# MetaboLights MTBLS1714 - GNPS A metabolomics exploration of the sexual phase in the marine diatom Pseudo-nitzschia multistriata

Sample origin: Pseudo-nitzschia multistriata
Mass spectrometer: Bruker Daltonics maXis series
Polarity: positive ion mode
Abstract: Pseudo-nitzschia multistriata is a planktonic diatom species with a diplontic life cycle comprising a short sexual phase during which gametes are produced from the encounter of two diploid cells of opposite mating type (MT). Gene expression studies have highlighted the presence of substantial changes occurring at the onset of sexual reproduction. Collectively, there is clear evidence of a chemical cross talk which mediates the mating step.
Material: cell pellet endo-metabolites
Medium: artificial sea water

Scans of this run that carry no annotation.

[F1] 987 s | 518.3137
m/z: 86.096; 98.984; 125.000; 184.073; 185.077
Abund: 111; 24; 128; 999; 55

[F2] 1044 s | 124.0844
m/z: 83.061; 122.097; 124.087
Abund: 50; 248; 999

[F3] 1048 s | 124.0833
m/z: 83.060; 122.096; 124.087
Abund: 47; 227; 999

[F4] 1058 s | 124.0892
m/z: 83.061; 122.097; 124.087
Abund: 48; 211; 999

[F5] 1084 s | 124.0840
m/z: 83.060; 106.066; 122.096; 124.087
Abund: 57; 38; 267; 999

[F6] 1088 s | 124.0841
m/z: 83.061; 122.096; 124.087
Abund: 53; 237; 999

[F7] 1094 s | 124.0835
m/z: 83.060; 122.096; 124.087
Abund: 38; 256; 999

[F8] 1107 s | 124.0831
m/z: 83.060; 122.096
Abund: 157; 999

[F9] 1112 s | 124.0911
m/z: 83.060; 122.097
Abund: 132; 999

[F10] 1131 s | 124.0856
m/z: 83.061; 122.096; 124.087
Abund: 72; 244; 999

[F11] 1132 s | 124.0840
m/z: 83.060; 122.097; 124.087
Abund: 54; 220; 999

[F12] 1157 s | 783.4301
m/z: 184.073; 555.221; 783.428
Abund: 92; 53; 999

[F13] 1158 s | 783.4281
m/z: 184.074; 226.952; 329.027; 555.220; 783.429
Abund: 64; 30; 44; 68; 999

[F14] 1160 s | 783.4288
m/z: 184.073; 329.027; 555.221; 783.429
Abund: 36; 50; 50; 999

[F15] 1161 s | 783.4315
m/z: 184.073; 198.965; 270.986; 286.980; 329.028; 555.221; 556.227; 783.430
Abund: 31; 19; 20; 15; 62; 45; 16; 999

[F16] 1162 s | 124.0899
m/z: 122.097; 124.087
Abund: 368; 999

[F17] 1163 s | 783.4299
m/z: 184.074; 198.965; 228.976; 270.985; 329.028; 555.221; 556.222; 783.429
Abund: 16; 13; 11; 29; 40; 49; 15; 999

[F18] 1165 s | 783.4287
m/z: 184.073; 198.965; 228.975; 270.985; 329.028; 555.220; 783.429
Abund: 14; 15; 13; 18; 45; 54; 999

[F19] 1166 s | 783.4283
m/z: 168.954; 184.074; 198.965; 228.975; 270.987; 286.980; 329.028; 555.220; 556.224; 783.429
Abund: 13; 11; 15; 14; 23; 12; 38; 55; 16; 999

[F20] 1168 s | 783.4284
m/z: 168.954; 184.073; 198.964; 228.975; 270.986; 286.980; 288.997; 329.027; 555.220; 556.224; 783.429
Abund: 10; 9; 23; 14; 24; 16; 15; 47; 58; 14; 999

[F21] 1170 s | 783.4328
m/z: 168.954; 198.965; 228.975; 270.986; 286.981; 329.027; 555.221; 556.226; 783.430
Abund: 9; 18; 13; 25; 13; 51; 52; 16; 999

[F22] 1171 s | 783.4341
m/z: 182.970; 184.072; 198.964; 228.975; 270.986; 286.980; 288.996; 329.028; 555.220; 556.223; 783.429
Abund: 10; 16; 21; 15; 25; 16; 9; 46; 54; 16; 999

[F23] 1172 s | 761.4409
m/z: 184.074; 230.993; 249.004; 325.235; 535.433; 536.436; 537.439; 551.249; 552.251; 761.447
Abund: 21; 35; 24; 122; 999; 334; 47; 146; 38; 210

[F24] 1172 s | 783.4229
m/z: 184.074; 198.965; 270.986; 286.981; 288.995; 329.028; 555.219; 556.223; 783.429
Abund: 15; 15; 30; 10; 10; 30; 53; 15; 999

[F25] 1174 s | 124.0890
m/z: 83.061; 122.096; 124.087
Abund: 41; 263; 999

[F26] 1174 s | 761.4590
m/z: 230.994; 325.235; 535.433; 536.436; 537.439; 551.249; 552.254
Abund: 31; 112; 999; 324; 49; 141; 40

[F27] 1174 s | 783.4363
m/z: 184.074; 198.965; 228.976; 270.986; 286.982; 329.028; 555.221; 556.224; 783.429
Abund: 17; 15; 11; 16; 11; 44; 61; 12; 999

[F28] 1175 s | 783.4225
m/z: 168.955; 184.073; 198.965; 270.985; 286.982; 329.028; 555.221; 556.222; 783.429
Abund: 10; 12; 12; 18; 13; 35; 62; 16; 999

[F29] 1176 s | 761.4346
m/z: 230.994; 249.003; 325.235; 326.238; 535.433; 536.436; 537.441; 551.250; 552.253
Abund: 20; 21; 136; 26; 999; 354; 56; 147; 41

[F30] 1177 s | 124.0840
m/z: 83.060; 106.066; 122.097; 124.087
Abund: 39; 28; 336; 999

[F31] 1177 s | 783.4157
m/z: 184.073; 198.964; 228.975; 270.985; 288.996; 329.028; 555.220; 556.224
Abund: 249; 232; 277; 556; 247; 860; 999; 268

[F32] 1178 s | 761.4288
m/z: 230.994; 325.235; 535.433; 536.437; 537.439; 551.250; 552.253
Abund: 34; 142; 999; 365; 58; 156; 29

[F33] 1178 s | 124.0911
m/z: 83.060; 106.066; 122.097; 124.087
Abund: 62; 29; 275; 999

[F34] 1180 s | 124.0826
m/z: 83.060; 122.097
Abund: 149; 999

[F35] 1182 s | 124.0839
m/z: 83.060; 106.065; 122.097; 124.087
Abund: 81; 42; 322; 999

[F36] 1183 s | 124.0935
m/z: 82.066; 83.060; 106.065; 122.097
Abund: 104; 144; 100; 999

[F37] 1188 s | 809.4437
m/z: 184.074; 329.028; 555.220; 809.446
Abund: 50; 68; 52; 999

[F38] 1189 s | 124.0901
m/z: 83.060; 122.096; 124.087
Abund: 46; 286; 999

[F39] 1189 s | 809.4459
m/z: 184.074; 329.025; 555.219; 809.445
Abund: 80; 88; 44; 999

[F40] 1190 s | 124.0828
m/z: 83.061; 106.066; 122.097
Abund: 121; 111; 999

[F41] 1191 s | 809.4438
m/z: 184.074; 329.028; 809.446
Abund: 61; 37; 999

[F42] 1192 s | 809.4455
m/z: 184.073; 270.987; 329.027; 555.221; 809.444
Abund: 56; 39; 58; 50; 999

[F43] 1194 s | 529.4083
m/z: 529.407
Abund: 999

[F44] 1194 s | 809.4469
m/z: 184.074; 228.976; 329.027; 555.222; 809.445
Abund: 34; 29; 40; 41; 999

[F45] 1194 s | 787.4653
m/z: 351.249; 551.247; 561.449; 562.452; 563.462; 564.465; 577.264; 785.431; 787.463
Abund: 67; 88; 999; 335; 254; 65; 60; 133; 352

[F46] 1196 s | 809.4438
m/z: 184.074; 270.986; 329.027; 555.222; 581.234; 809.445
Abund: 35; 30; 72; 29; 31; 999

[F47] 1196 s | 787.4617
m/z: 230.994; 325.234; 351.251; 551.249; 561.449; 562.453; 563.463; 564.464; 577.264; 785.434; 787.462
Abund: 46; 77; 64; 91; 999; 350; 173; 66; 101; 99; 305

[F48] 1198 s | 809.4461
m/z: 184.074; 198.964; 270.988; 329.029; 555.221; 809.445
Abund: 37; 24; 30; 55; 30; 999

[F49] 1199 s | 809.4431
m/z: 184.074; 270.987; 329.026; 555.222; 581.235; 809.444
Abund: 28; 25; 48; 26; 24; 999

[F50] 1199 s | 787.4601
m/z: 325.235; 351.250; 551.250; 561.448; 562.452; 563.461; 577.263; 785.435; 787.462
Abund: 69; 73; 107; 999; 396; 155; 99; 52; 320

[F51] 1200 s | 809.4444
m/z: 184.074; 198.964; 329.027; 555.223; 581.237; 809.445
Abund: 27; 23; 56; 25; 21; 999
